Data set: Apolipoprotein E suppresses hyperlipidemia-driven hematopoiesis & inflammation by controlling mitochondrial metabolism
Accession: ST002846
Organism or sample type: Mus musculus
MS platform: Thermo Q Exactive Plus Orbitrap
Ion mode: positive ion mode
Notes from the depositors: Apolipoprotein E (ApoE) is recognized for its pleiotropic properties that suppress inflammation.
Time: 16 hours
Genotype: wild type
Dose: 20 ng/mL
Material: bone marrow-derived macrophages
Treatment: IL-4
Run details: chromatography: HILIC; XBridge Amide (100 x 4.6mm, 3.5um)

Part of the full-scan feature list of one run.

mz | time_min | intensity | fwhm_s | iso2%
671.723 | 5.87 | 2.7e5 | 8 | -
663.018 | 5.87 | 2.6e5 | 12 | -
649.810 | 5.87 | 2.4e5 | 10 | -
680.532 | 5.87 | 2.4e5 | 12 | -
676.227 | 5.87 | 2.4e5 | 7 | -
645.407 | 5.87 | 2.3e5 | 8 | -
61.040 | 5.87 | 2.2e5 | 17 | -
667.520 | 5.87 | 2.1e5 | 14 | -
675.645 | 5.87 | 2.1e5 | 10 | -
693.935 | 5.87 | 2.1e5 | 7 | -
680.427 | 5.87 | 2.0e5 | 10 | -
667.621 | 5.87 | 2.0e5 | 8 | -
685.030 | 5.87 | 1.9e5 | 8 | -
671.922 | 5.87 | 1.9e5 | 8 | -
653.913 | 5.87 | 1.7e5 | 8 | -
700.104 | 5.87 | 1.7e5 | 12 | -
658.315 | 5.87 | 1.7e5 | 8 | -
632.098 | 5.87 | 1.7e5 | 8 | -
693.734 | 5.87 | 1.6e5 | 7 | -
636.602 | 5.87 | 1.6e5 | 8 | -
663.218 | 5.87 | 1.5e5 | 10 | -
689.232 | 5.87 | 1.5e5 | 10 | -
702.641 | 5.87 | 1.5e5 | 10 | -
685.129 | 5.87 | 1.5e5 | 7 | -
724.785 | 5.87 | 1.4e5 | 7 | -
689.331 | 5.87 | 1.4e5 | 8 | -
698.136 | 5.87 | 1.3e5 | 10 | -
680.623 | 5.87 | 1.3e5 | 8 | -
676.023 | 5.87 | 1.3e5 | 12 | -
729.677 | 5.87 | 1.3e5 | 7 | -
649.509 | 5.87 | 1.2e5 | 10 | -
734.455 | 5.87 | 1.2e5 | 14 | -
685.878 | 5.87 | 1.1e5 | 10 | -
734.679 | 5.87 | 1.1e5 | 12 | -
671.524 | 5.87 | 1.1e5 | 12 | -
719.783 | 5.87 | 1.1e5 | 12 | -
698.338 | 5.87 | 1.0e5 | 7 | -
702.437 | 5.87 | 1.0e5 | 8 | -
632.301 | 5.87 | 9.8e4 | 7 | -
680.827 | 5.87 | 9.5e4 | 8 | -
652.322 | 5.87 | 8.5e4 | 10 | -
693.532 | 5.87 | 7.0e4 | 8 | -
654.013 | 5.90 | 2.1e5 | 12 | -
689.533 | 5.90 | 1.8e5 | 8 | -
641.105 | 5.90 | 1.6e5 | 14 | -
102.066 | 5.90 | 1.0e5 | 22 | -
729.456 | 5.90 | 1.0e5 | 12 | -
675.924 | 5.90 | 9.4e4 | 10 | -
698.436 | 5.90 | 7.7e4 | 8 | -
241.060 | 5.90 | 7.4e4 | 24 | -
203.062 | 5.90 | 7.3e4 | 17 | -
737.112 | 5.98 | 7.8e4 | 10 | -
526.314 | 6.18 | 1.6e5 | 7 | -
796.098 | 6.24 | 8.1e4 | 14 | -
761.542 | 6.27 | 9.7e4 | 15 | -
265.164 | 6.27 | 7.5e4 | 15 | -
769.173 | 6.30 | 8.5e4 | 20 | -
774.874 | 6.30 | 8.2e4 | 15 | -
120.966 | 6.35 | 6.8e5 | 25 | -
769.757 | 6.35 | 8.8e4 | 12 | -
148.961 | 6.35 | 7.5e4 | 27 | -
146.117 | 6.38 | 8.9e5 | 14 | -
146.165 | 6.38 | 6.8e5 | 17 | -
104.992 | 6.38 | 6.6e5 | 24 | -
202.969 | 6.38 | 2.2e5 | 22 | -
218.943 | 6.38 | 1.7e5 | 20 | -
186.995 | 6.38 | 1.5e5 | 22 | -
224.088 | 6.38 | 1.4e5 | 41 | -
287.146 | 6.38 | 7.7e4 | 12 | -
795.515 | 6.38 | 6.9e4 | 14 | -
136.940 | 6.41 | 5.8e5 | 25 | -
81.988 | 6.41 | 2.6e5 | 41 | -
158.165 | 6.41 | 1.1e5 | 27 | -
138.938 | 6.41 | 9.2e4 | 20 | -
136.062 | 6.44 | 1.1e6 | 24 | -
222.005 | 6.44 | 3.6e5 | 37 | -
146.019 | 6.44 | 3.2e5 | 25 | -
154.020 | 6.44 | 9.9e4 | 17 | -
208.075 | 6.44 | 9.5e4 | 48 | -
257.099 | 6.44 | 8.0e4 | 7 | -
152.022 | 6.47 | 1.5e6 | 13 | -
172.119 | 6.47 | 1.1e6 | 12 | -
126.077 | 6.47 | 1.3e5 | 55 | -
206.027 | 6.47 | 1.3e5 | 34 | -
268.104 | 6.47 | 1.1e5 | 30 | -
228.122 | 6.47 | 9.9e4 | 10 | -
282.191 | 6.47 | 7.2e4 | 25 | -
222.055 | 6.49 | 1.1e6 | 48 | -
260.185 | 6.49 | 6.1e5 | 19 | -
114.062 | 6.49 | 1.7e5 | 10 | -
177.074 | 6.49 | 1.7e5 | 20 | -
229.104 | 6.49 | 1.6e5 | 10 | -
237.979 | 6.49 | 1.6e5 | 36 | -
151.071 | 6.49 | 1.6e5 | 19 | -
528.179 | 6.49 | 9.9e4 | 17 | -
526.257 | 6.49 | 8.3e4 | 19 | -
788.008 | 6.49 | 7.2e4 | 14 | -
213.196 | 6.52 | 4.9e5 | 12 | -
150.112 | 6.52 | 2.7e5 | 25 | -
86.071 | 6.52 | 1.7e5 | 22 | -
96.055 | 6.52 | 9.5e4 | 38 | -
819.362 | 6.55 | 9.2e4 | 17 | -
745.564 | 6.55 | 8.4e4 | 14 | -
199.999 | 6.60 | 2.3e5 | 37 | -
166.054 | 6.60 | 8.9e4 | 34 | -
115.063 | 6.63 | 3.3e5 | 20 | -
114.063 | 6.63 | 2.3e5 | 12 | -
114.070 | 6.63 | 1.9e5 | 20 | -
137.046 | 6.63 | 1.8e5 | 20 | -
100.112 | 6.63 | 1.4e5 | 22 | -
760.437 | 6.63 | 1.0e5 | 12 | -
399.121 | 6.63 | 9.3e4 | 39 | -
240.065 | 6.63 | 8.8e4 | 36 | -
240.027 | 6.63 | 8.2e4 | 44 | -
140.001 | 6.66 | 2.8e5 | 41 | -
747.562 | 6.66 | 1.2e5 | 19 | -
116.107 | 6.66 | 1.1e5 | 14 | -
199.001 | 6.69 | 8.0e5 | 39 | -
200.996 | 6.69 | 3.0e5 | 41 | -
114.069 | 6.69 | 1.9e5 | 17 | -
206.077 | 6.72 | 6.7e5 | 48 | -
241.049 | 6.72 | 6.3e5 | 37 | -
200.023 | 6.72 | 3.9e5 | 36 | -
183.061 | 6.72 | 3.8e5 | 41 | -
225.072 | 6.72 | 2.5e5 | 39 | -
272.185 | 6.72 | 2.4e5 | 20 | -
199.039 | 6.72 | 2.3e5 | 39 | -
182.032 | 6.72 | 2.0e5 | 42 | -
397.126 | 6.72 | 1.9e5 | 43 | -
184.045 | 6.72 | 1.2e5 | 37 | -
129.102 | 6.72 | 1.2e5 | 57 | -
811.119 | 6.72 | 8.3e4 | 14 | -
102.128 | 6.72 | 8.1e4 | 7 | -
166.072 | 6.72 | 8.0e4 | 14 | -
187.096 | 6.72 | 7.0e4 | 17 | -
245.099 | 6.72 | 7.0e4 | 8 | -
124.024 | 6.72 | 7.0e4 | 39 | -
438.205 | 6.75 | 9.4e4 | 20 | -
204.123 | 6.75 | 8.5e4 | 31 | -
764.541 | 6.75 | 8.0e4 | 15 | -
65.019 | 6.75 | 7.3e4 | 42 | -
139.050 | 6.77 | 8.3e5 | 24 | -
101.071 | 6.77 | 5.0e5 | 48 | -
96.922 | 6.77 | 3.3e5 | 26 | -
121.039 | 6.77 | 2.3e5 | 24 | -
80.948 | 6.77 | 1.8e5 | 21 | -
113.107 | 6.77 | 1.4e5 | 42 | -
175.107 | 6.77 | 1.4e5 | 20 | -
243.134 | 6.77 | 1.3e5 | 29 | -
200.103 | 6.77 | 1.2e5 | 22 | -
266.138 | 6.77 | 9.9e4 | 16 | -
100.076 | 6.77 | 9.6e4 | 49 | -
190.107 | 6.77 | 8.5e4 | 19 | -
240.101 | 6.77 | 8.1e4 | 14 | -
98.919 | 6.77 | 8.0e4 | 26 | -
121.974 | 6.77 | 7.1e4 | 28 | -
127.072 | 6.80 | 8.8e5 | 16 | -
302.196 | 6.80 | 6.5e5 | 14 | -
214.088 | 6.80 | 3.1e5 | 14 | -
74.060 | 6.80 | 2.8e5 | 72 | -
170.089 | 6.80 | 1.0e5 | 16 | -
170.073 | 6.80 | 1.0e5 | 10 | -
213.091 | 6.80 | 8.9e4 | 9 | -
196.077 | 6.83 | 1.1e6 | 16 | -
177.102 | 6.83 | 3.1e5 | 7 | -
160.075 | 6.83 | 2.5e5 | 7 | -
425.137 | 6.83 | 2.1e5 | 17 | -
209.128 | 6.83 | 7.1e4 | 14 | -
215.983 | 6.83 | 6.9e4 | 19 | -
152.070 | 6.86 | 7.4e5 | 19 | -
195.081 | 6.86 | 2.5e5 | 17 | -
186.058 | 6.86 | 1.9e5 | 65 | -
134.060 | 6.86 | 1.8e5 | 19 | -
196.007 | 6.86 | 1.4e5 | 26 | -
170.075 | 6.86 | 1.2e5 | 11 | -
170.074 | 6.86 | 1.2e5 | 14 | -
200.007 | 6.86 | 1.0e5 | 24 | -
247.166 | 6.89 | 6.1e5 | 33 | -
198.010 | 6.89 | 3.1e5 | 28 | -
228.098 | 6.89 | 2.5e5 | 19 | -
194.009 | 6.89 | 1.8e5 | 43 | -
188.128 | 6.89 | 1.6e5 | 28 | -
211.984 | 6.89 | 1.3e5 | 30 | -
170.117 | 6.89 | 1.2e5 | 29 | -
156.984 | 6.89 | 1.0e5 | 26 | -
112.050 | 6.92 | 2.9e5 | 21 | -
209.987 | 6.92 | 2.0e5 | 24 | -
760.474 | 6.92 | 8.7e4 | 10 | -
109.076 | 6.92 | 7.4e4 | 42 | -
252.144 | 6.92 | 7.3e4 | 17 | -
244.154 | 6.95 | 4.3e5 | 21 | -
526.258 | 6.95 | 1.5e5 | 10 | -
146.117 | 6.95 | 1.0e5 | 21 | -
300.201 | 6.95 | 7.1e4 | 35 | -
224.149 | 6.98 | 1.0e5 | 29 | -
256.175 | 6.98 | 8.3e4 | 60 | -
238.165 | 6.98 | 7.8e4 | 40 | -
203.154 | 6.98 | 7.6e4 | 7 | -
282.191 | 6.98 | 7.4e4 | 40 | -
207.123 | 6.98 | 7.1e4 | 24 | -
